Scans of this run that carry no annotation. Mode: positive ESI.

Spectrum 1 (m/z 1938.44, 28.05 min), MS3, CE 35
abundant [> 33 %]: 1933.4102,1910.8096,1926.5833,1934.2202,1830.5061,1801.8027
less abundant [8–33 %]: 1907.9761,1882.8315,1927.8645,1823.8005,1873.7561,1843.4924,1857.7517,1924.8320,1904.8118,1896.8894,1906.3826,1762.8650

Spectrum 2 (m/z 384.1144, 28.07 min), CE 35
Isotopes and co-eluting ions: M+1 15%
abundant [> 33 %]: 252.0739

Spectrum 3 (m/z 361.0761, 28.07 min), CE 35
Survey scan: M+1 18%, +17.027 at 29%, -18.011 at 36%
abundant [> 33 %]: 343.1680
less abundant [8–33 %]: 315.2306
low abundance [≤ 8 %]: 213.0211,206.1979,268.1584,324.9868,229.8008,280.2814

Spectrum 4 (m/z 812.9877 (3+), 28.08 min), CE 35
abundant [> 33 %]: 789.1580
less abundant [8–33 %]: 853.2145,982.7824,1992.9791,1901.3031,1937.9098,918.2612,1982.5795,981.9589,844.6463,1103.8872,1104.8440,1046.8245,917.4966,861.2317,1866.1451,1995.8856,778.1583

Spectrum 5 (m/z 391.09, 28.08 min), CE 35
abundant [> 33 %]: 149.0196,167.0830,326.0863,279.1308,373.0831,357.8129,326.9186
less abundant [8–33 %]: 371.8693,355.2334,180.9827,349.8102,309.6822,317.1923,373.8523
low abundance [≤ 8 %]: 285.0733,347.0095,346.0765,113.1193

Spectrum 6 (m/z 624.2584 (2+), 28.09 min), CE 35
abundant [> 33 %]: 615.6902,610.6833,606.7209,1119.5742
less abundant [8–33 %]: 601.7924,516.3771,904.4556,1120.5206,616.5659,903.4164,1004.5197,475.9691,303.4634,574.9632,588.6804,717.4926,682.2318,532.4453

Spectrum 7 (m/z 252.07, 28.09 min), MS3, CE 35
abundant [> 33 %]: 234.0798,206.1105
less abundant [8–33 %]: 162.0936,136.0194
low abundance [≤ 8 %]: 192.1195,188.1449

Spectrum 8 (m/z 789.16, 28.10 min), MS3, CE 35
abundant [> 33 %]: 780.2542,771.6562,745.4674,616.7549
less abundant [8–33 %]: 772.3907,731.8655,518.2437,758.8406,714.0524,736.3047,680.9175,666.2507,672.8871,592.3715,587.2379,588.3697,552.3788,676.6248

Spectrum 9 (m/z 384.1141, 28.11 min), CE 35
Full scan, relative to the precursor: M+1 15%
abundant [> 33 %]: 252.0704

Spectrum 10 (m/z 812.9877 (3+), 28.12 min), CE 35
abundant [> 33 %]: 789.1445,1983.7317
less abundant [8–33 %]: 917.7159,1104.2667,1959.6447,853.0783,1989.0336,1954.7858,1965.1715,1952.7498,982.7400,1861.6569,1910.1969,736.7172,981.9838,676.7739,844.8406,1046.5691

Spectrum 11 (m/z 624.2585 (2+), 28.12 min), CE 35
abundant [> 33 %]: 615.7623
less abundant [8–33 %]: 1119.5059,1120.6913,774.3448,475.8755,735.5989,606.7825,610.4113,730.1909,1032.4276,494.4778,711.8041,501.3378
low abundance [≤ 8 %]: 1004.4417,717.3708,567.5996,592.7719,320.2109

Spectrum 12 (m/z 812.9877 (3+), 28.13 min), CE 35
abundant [> 33 %]: 1974.7977,1959.8225,1963.7605,1938.2933,1968.0901,1965.1238,1993.7410
less abundant [8–33 %]: 1961.2511,1980.9216,1990.9034,1937.2958,789.6342,789.0302,1997.9138,1967.2806,1947.6119,1973.8319,1902.6693

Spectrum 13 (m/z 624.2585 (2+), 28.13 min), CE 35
abundant [> 33 %]: 615.5864
less abundant [8–33 %]: 1119.5129,516.5297,903.4669,616.5320,606.3988,1120.5574,610.5989,601.3951,607.1435
low abundance [≤ 8 %]: 602.2806,1004.4902,495.4293,754.9640,534.3779,593.3117,1005.5026,774.4116

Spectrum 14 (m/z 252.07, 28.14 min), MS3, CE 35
abundant [> 33 %]: 234.0914,206.0564
less abundant [8–33 %]: 162.0444,136.0598
low abundance [≤ 8 %]: 188.1117,191.8613

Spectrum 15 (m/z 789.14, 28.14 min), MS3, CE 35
abundant [> 33 %]: 766.3464,771.0088,643.5023,672.4188,774.4252,579.8185,737.0469,722.2228,758.2107
less abundant [8–33 %]: 732.0865

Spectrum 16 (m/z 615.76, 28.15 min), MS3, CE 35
abundant [> 33 %]: 606.7233,588.8250,575.8434,516.9639,528.3353,438.2952,597.6884,539.9490,393.2480,345.4496,601.5668
less abundant [8–33 %]: 508.5977,226.3190,593.5401,529.0438,457.4189,214.1307,580.1178

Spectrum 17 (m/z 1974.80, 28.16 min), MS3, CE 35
abundant [> 33 %]: 1931.1003,1803.3635
less abundant [8–33 %]: 1955.1685,1907.5759,1898.9958,1916.6470,1963.8040,1956.4934,1908.3599,1972.1067
low abundance [≤ 8 %]: 1924.3137,1962.7791,1884.0476,1906.8167,1875.7856,1866.4578,1953.7939,1969.3201

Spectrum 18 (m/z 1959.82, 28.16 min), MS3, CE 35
abundant [> 33 %]: 1890.1897,1866.8328
less abundant [8–33 %]: 1945.6482,1865.9219,1909.5681,1888.1746,1923.6594,1903.5706,1955.3313
low abundance [≤ 8 %]: 1951.7915,1937.0649,1925.7908,1890.9148,1957.6926,1844.8794,1942.4385,1875.2947,1931.7781

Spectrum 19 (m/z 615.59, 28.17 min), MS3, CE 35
abundant [> 33 %]: 606.2668,606.9630,593.5527,597.7790
less abundant [8–33 %]: 551.0997,594.8867,508.0408,511.2781,585.1303,598.8548,378.1518,557.3845,572.4333,253.2942,553.9187,601.4982,602.4663,476.3107

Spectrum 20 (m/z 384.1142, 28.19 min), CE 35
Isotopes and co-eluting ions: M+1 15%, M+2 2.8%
abundant [> 33 %]: 252.0651

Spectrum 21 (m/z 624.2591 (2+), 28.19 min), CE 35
abundant [> 33 %]: 615.5949
less abundant [8–33 %]: 1119.5880,903.2916,597.8577
low abundance [≤ 8 %]: 522.0942,581.0598,606.2795,613.1954,610.5412,1031.2815,449.1208,904.2975,466.7358,1073.5146,607.3718,801.3376,516.3596,1120.4868

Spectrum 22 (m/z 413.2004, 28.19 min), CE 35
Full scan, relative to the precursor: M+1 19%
abundant [> 33 %]: 250.9714,395.1025
less abundant [8–33 %]: 308.8327,404.7044,266.7356
low abundance [≤ 8 %]: 401.7387,340.9074,128.8549,381.9924,301.2196,369.1381,232.9172

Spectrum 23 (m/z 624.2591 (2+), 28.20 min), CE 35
abundant [> 33 %]: 615.6155,616.3954
less abundant [8–33 %]: 606.7833,516.5190,1119.4514,602.0894,903.3846,610.4124,1004.4756,1120.5320,593.3303,475.9787,774.4051
low abundance [≤ 8 %]: 1121.5087,567.1477,592.3962,607.7167,421.1466

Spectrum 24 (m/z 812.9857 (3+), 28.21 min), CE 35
abundant [> 33 %]: 1940.8610,1934.3278,1938.9441,1996.9799,1983.7844
less abundant [8–33 %]: 789.3289,1910.7424,1914.0331,1989.6892,1963.3383,1980.6041,1956.8275,1957.7106,1969.9530,1956.1815,982.4102,1959.7067,1949.2184

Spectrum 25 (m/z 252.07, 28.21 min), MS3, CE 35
abundant [> 33 %]: 234.1539,206.1040
less abundant [8–33 %]: 162.0778,135.9859
low abundance [≤ 8 %]: 192.0872,188.0358

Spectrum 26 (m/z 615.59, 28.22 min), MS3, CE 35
abundant [> 33 %]: 572.0439,529.2841,516.9960,531.8597

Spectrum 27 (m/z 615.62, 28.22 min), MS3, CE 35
abundant [> 33 %]: 606.5347,562.9634,475.7697
less abundant [8–33 %]: 598.4883,539.2602,495.5991,402.2672,576.5416,593.3500,601.6218,194.7195,573.9623,607.1854,549.7985
low abundance [≤ 8 %]: 537.3480,255.6824,210.3530,358.9999

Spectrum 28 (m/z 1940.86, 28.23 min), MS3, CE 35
abundant [> 33 %]: 1836.9272,1878.6238,1812.3511
less abundant [8–33 %]: 1926.0691,1776.3542,1930.4551,1915.3621,1910.8669,1897.4998,1894.2224,1905.7688,1704.8181
low abundance [≤ 8 %]: 1920.9695,1936.9338,1864.7473,1921.8984,1860.6548,1913.9692

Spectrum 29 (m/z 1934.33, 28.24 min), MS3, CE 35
abundant [> 33 %]: 1855.8071
less abundant [8–33 %]: 1893.3203,1904.3892,1865.5229
low abundance [≤ 8 %]: 1792.0510,1863.9380,1909.0684,1807.3047,1907.0842,1924.3601,1760.4824,1782.4211,1886.2825,1887.7576

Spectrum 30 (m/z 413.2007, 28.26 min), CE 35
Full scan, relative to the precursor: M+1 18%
abundant [> 33 %]: 250.9363,309.0553,395.0993
less abundant [8–33 %]: 398.1378
low abundance [≤ 8 %]: 308.1232,341.4110,171.0589,367.1914,397.1179,203.0497,167.9273,234.8259,299.2892,325.9596,147.0005,214.7650

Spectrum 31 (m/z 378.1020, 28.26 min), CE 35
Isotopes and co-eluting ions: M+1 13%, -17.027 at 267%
abundant [> 33 %]: 361.0055,360.1402,264.1509,369.2728
less abundant [8–33 %]: 342.9195,276.1660,337.0500,315.1458,120.1057,130.0819,165.1329,259.1568
low abundance [≤ 8 %]: 336.0559,269.0325,342.0959,303.8892,315.9874,256.9857

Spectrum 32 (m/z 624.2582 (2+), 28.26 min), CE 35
abundant [> 33 %]: 615.7856,1004.6223,1119.5332
less abundant [8–33 %]: 517.0945,534.7092,593.3217,607.3995,609.5147,715.0583,303.2755,412.3307,592.5588,1120.5642,501.3613,588.3492,610.2454,903.4766,594.1057

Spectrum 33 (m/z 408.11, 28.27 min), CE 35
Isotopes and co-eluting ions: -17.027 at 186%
abundant [> 33 %]: 390.7685,364.3384,159.8889
less abundant [8–33 %]: 279.1650,181.0955,397.2381,383.6898,228.1538,329.1407,390.0995
low abundance [≤ 8 %]: 260.8660,366.9168,286.8436,368.7345

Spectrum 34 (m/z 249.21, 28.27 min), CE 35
abundant [> 33 %]: 172.8706
less abundant [8–33 %]: 116.9021,100.8887,231.1146
low abundance [≤ 8 %]: 174.8797,193.0852,239.9882,204.0401,203.0939

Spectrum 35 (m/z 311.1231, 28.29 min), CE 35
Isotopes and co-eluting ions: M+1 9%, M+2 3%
abundant [> 33 %]: 182.0640
less abundant [8–33 %]: 165.0110,294.1951
low abundance [≤ 8 %]: 293.2075,136.0219

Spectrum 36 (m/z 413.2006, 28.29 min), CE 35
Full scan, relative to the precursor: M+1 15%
abundant [> 33 %]: 250.8795,395.1829,202.9203,214.7572,309.0939,146.9104
less abundant [8–33 %]: 272.8906,334.8631,266.8069,402.8460,358.7783,363.7193,300.2470
low abundance [≤ 8 %]: 249.1102,403.9477

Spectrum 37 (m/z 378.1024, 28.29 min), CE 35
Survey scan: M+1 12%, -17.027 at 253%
abundant [> 33 %]: 361.1294,342.1982
less abundant [8–33 %]: 324.9624,227.1986,373.7959,275.8491,271.2702,244.0096,264.2717,338.0665,304.2173,366.7253,245.0808
low abundance [≤ 8 %]: 279.0677,215.7516,288.6933

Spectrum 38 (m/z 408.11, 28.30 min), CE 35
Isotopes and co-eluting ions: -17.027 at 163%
abundant [> 33 %]: 160.0832,364.1682,275.9984,279.2163,257.1291,228.2298,293.1778,251.1827,246.0804
less abundant [8–33 %]: 350.8253,380.1794,139.0394,282.1230,181.0559,225.1776,372.3859,362.2685
low abundance [≤ 8 %]: 235.9183

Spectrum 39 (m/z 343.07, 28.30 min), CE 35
abundant [> 33 %]: 151.0947
less abundant [8–33 %]: 325.1024,297.3386
low abundance [≤ 8 %]: 115.9516,252.3083,300.9266,181.1199,333.0995,207.0423,228.2437,326.1704

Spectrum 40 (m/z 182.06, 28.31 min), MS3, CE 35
abundant [> 33 %]: 165.0365
less abundant [8–33 %]: 136.0644

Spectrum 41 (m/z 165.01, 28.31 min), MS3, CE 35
abundant [> 33 %]: 147.0204
less abundant [8–33 %]: 123.0317,118.8931

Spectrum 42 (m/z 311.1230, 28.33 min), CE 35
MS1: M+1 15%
abundant [> 33 %]: 182.0689
less abundant [8–33 %]: 164.9421,294.0764
low abundance [≤ 8 %]: 136.0182,293.0378

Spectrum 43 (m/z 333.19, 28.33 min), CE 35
abundant [> 33 %]: 129.0607,316.2584,315.1760
less abundant [8–33 %]: 298.2008,288.2938,188.0328,219.1879
low abundance [≤ 8 %]: 205.1199,233.2587,270.3180,228.0482

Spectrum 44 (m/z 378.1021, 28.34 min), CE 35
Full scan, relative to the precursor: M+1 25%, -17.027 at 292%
abundant [> 33 %]: 360.9380,360.2326
less abundant [8–33 %]: 304.0652,336.7651,343.1004,356.3180,222.8022,214.0310,301.0269,369.0028,342.4142,200.2215,286.0739,245.0074,221.1882,351.0508
low abundance [≤ 8 %]: 349.3554,257.9914

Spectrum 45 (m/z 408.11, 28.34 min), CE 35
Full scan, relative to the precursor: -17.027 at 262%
abundant [> 33 %]: 390.7417
less abundant [8–33 %]: 160.0431,243.2412,191.0372,363.4006,372.7998
low abundance [≤ 8 %]: 364.0738,219.2742

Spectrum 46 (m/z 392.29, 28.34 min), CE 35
abundant [> 33 %]: 148.9238,280.0740,149.9374
less abundant [8–33 %]: 167.0042,279.0281,327.2891,374.1501,328.1848,375.1358,244.7878,263.0892,333.2179,302.9521,294.1716,168.0170
low abundance [≤ 8 %]: 231.9769,344.6753,348.2137

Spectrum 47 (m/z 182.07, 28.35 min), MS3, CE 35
abundant [> 33 %]: 164.9489
less abundant [8–33 %]: 136.0640

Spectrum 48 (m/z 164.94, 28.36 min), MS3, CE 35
abundant [> 33 %]: 146.9658
less abundant [8–33 %]: 122.9748,119.0332

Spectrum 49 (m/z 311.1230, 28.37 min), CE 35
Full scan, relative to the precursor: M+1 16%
abundant [> 33 %]: 182.0107
less abundant [8–33 %]: 164.9519,294.1734
low abundance [≤ 8 %]: 136.0245

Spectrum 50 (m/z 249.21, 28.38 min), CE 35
abundant [> 33 %]: 172.9605
less abundant [8–33 %]: 231.0060,174.9525,116.9386
low abundance [≤ 8 %]: 202.7732,100.8955,193.0354,220.8759

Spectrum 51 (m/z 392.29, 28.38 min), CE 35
abundant [> 33 %]: 279.1890,148.8585,166.9864,280.1566,150.0623,303.3066,261.8312,374.0755,259.2484,382.8049
less abundant [8–33 %]: 343.2795,247.1458,348.2493,167.9890,383.8826,291.8979
low abundance [≤ 8 %]: 227.1688,229.8816

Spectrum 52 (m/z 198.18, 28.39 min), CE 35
abundant [> 33 %]: 96.9238,121.0826,82.8868,111.0151,68.9980,92.9996,180.0014,81.0115
less abundant [8–33 %]: 106.9376,156.0581,114.0836,156.9154,128.1152,163.1582,135.0159,124.9326,109.0726,100.1032

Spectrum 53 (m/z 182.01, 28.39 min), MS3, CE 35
abundant [> 33 %]: 165.0729
less abundant [8–33 %]: 135.9960

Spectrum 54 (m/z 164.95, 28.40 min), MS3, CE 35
abundant [> 33 %]: 146.9008
less abundant [8–33 %]: 122.9971
low abundance [≤ 8 %]: 119.1240

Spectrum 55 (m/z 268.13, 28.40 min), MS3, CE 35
abundant [> 33 %]: 212.1133
low abundance [≤ 8 %]: 252.0582

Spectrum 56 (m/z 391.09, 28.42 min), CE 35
abundant [> 33 %]: 278.9514,149.0103,166.9755
less abundant [8–33 %]: 181.0786,260.3092
low abundance [≤ 8 %]: 373.2140,372.3397,261.0748,377.0442,330.8051,317.1553,303.1454

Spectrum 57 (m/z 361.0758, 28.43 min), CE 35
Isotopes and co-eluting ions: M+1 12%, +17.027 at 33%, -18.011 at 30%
abundant [> 33 %]: 342.9754
less abundant [8–33 %]: 151.0540,315.1530,280.2182,342.3251
low abundance [≤ 8 %]: 344.2459,338.4197,256.2459,349.1308,297.0850,326.0399,319.9612

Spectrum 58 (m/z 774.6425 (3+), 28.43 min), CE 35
abundant [> 33 %]: 1962.6833
less abundant [8–33 %]: 1949.4681,1964.8777,1915.0243,1999.6334,1944.6238,1981.4022,1909.8923,789.2905,1994.5841,1967.5769,1988.3510,1922.2050,844.4028,1990.4719
low abundance [≤ 8 %]: 1937.8113,1834.4817,1046.8137

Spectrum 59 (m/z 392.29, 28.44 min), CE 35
abundant [> 33 %]: 149.0034,280.0549,279.2667,166.8168,334.6702
less abundant [8–33 %]: 167.9325,230.1157,260.7874,346.1209,374.2448,350.9287,229.1323,316.1230,382.9201,149.8594,245.1539
low abundance [≤ 8 %]: 375.1528,182.0686

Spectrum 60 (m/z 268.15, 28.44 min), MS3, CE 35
abundant [> 33 %]: 212.1058
low abundance [≤ 8 %]: 252.0960

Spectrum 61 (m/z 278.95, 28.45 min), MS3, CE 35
abundant [> 33 %]: 166.9565
less abundant [8–33 %]: 148.8821

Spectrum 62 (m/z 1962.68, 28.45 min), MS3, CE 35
abundant [> 33 %]: 1920.9998,1944.1167,1872.8059,1936.6648,1922.9497
less abundant [8–33 %]: 1907.7805,1948.3755,1955.4573,1945.4514,1926.7053,1937.2751,1931.9211,1862.9507,1916.7361,1846.5762,1961.0293,1934.6033,1914.9365

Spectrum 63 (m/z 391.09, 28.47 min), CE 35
abundant [> 33 %]: 148.9767,278.9496
less abundant [8–33 %]: 166.9691,372.9130,181.0743
low abundance [≤ 8 %]: 326.4017,198.9350,374.0388,258.9102,379.3940,274.0130

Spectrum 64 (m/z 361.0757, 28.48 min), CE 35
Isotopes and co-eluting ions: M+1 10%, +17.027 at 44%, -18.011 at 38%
abundant [> 33 %]: 343.2212,344.0544
less abundant [8–33 %]: 325.1480,229.9163,286.1318,318.2144,326.0566,319.9992
low abundance [≤ 8 %]: 214.0596,150.8846,346.3038,315.2524,297.0277,323.3005,257.9114

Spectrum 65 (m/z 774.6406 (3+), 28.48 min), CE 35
abundant [> 33 %]: 1894.0295,1926.3738,1952.0559,1938.8353,1991.6222
less abundant [8–33 %]: 1968.4283,1948.3005,1969.5363,789.3760,1905.2577,1956.1765
low abundance [≤ 8 %]: 1955.3048,1997.6232,1961.4437,1954.0192,1982.9594,1940.3928,1931.8147

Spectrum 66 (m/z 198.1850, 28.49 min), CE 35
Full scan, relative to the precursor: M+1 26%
abundant [> 33 %]: 82.9094,97.0677,120.8675,107.0686,80.9604,110.9286,157.0177,180.0973
less abundant [8–33 %]: 68.9809,114.1365,100.0122,92.8632,156.0581,94.9392,127.9599,174.8328,142.1616,123.0973

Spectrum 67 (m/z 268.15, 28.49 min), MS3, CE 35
abundant [> 33 %]: 212.0438
low abundance [≤ 8 %]: 252.1947

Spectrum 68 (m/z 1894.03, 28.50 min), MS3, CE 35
abundant [> 33 %]: 1860.9896
less abundant [8–33 %]: 1844.4872,1880.0505,1892.4558
low abundance [≤ 8 %]: 1766.6888,1823.4564,1877.7411,1750.3138,1832.8958

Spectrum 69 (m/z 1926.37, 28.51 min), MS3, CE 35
abundant [> 33 %]: 1899.4485,1860.0034,1867.7102,1898.7603,1836.9980
less abundant [8–33 %]: 1906.5671,1804.3210,1824.7009,1905.8689,1913.9346,1842.3652,1902.9954,1713.0745,1810.7974,1829.4380,1923.0042
low abundance [≤ 8 %]: 1811.4910,1861.0120

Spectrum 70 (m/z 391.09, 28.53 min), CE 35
abundant [> 33 %]: 278.8400,148.9835,166.9868
less abundant [8–33 %]: 181.0312,372.7395
low abundance [≤ 8 %]: 326.2392,244.1095,354.9876,283.7831,162.1739

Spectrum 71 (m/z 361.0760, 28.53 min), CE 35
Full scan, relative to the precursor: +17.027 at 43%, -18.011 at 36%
abundant [> 33 %]: 343.0253
less abundant [8–33 %]: 344.1281,325.9196,285.9635,315.2553
low abundance [≤ 8 %]: 272.2455,213.8734,205.1680,320.0292,151.1367,352.2315,324.8130,332.8301

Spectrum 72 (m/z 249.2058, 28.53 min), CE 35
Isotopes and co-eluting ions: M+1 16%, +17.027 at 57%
abundant [> 33 %]: 172.9021,114.8517
less abundant [8–33 %]: 174.9889,230.9432,116.8934
low abundance [≤ 8 %]: 100.9012

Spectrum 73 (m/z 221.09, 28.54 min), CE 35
abundant [> 33 %]: 174.9999
low abundance [≤ 8 %]: 203.0104,204.0562

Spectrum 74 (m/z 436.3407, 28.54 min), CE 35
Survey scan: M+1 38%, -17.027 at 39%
abundant [> 33 %]: 391.1278
less abundant [8–33 %]: 418.1295
low abundance [≤ 8 %]: 421.6651,354.0703,425.4923,419.3676,406.7784,279.2625,335.8660,383.1095

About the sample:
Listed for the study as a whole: food metagenome, blank sample
MS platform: LTQ-FT (Thermo Fisher Scientific)
Sample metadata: organism: food metagenome; food: Tofu
Title: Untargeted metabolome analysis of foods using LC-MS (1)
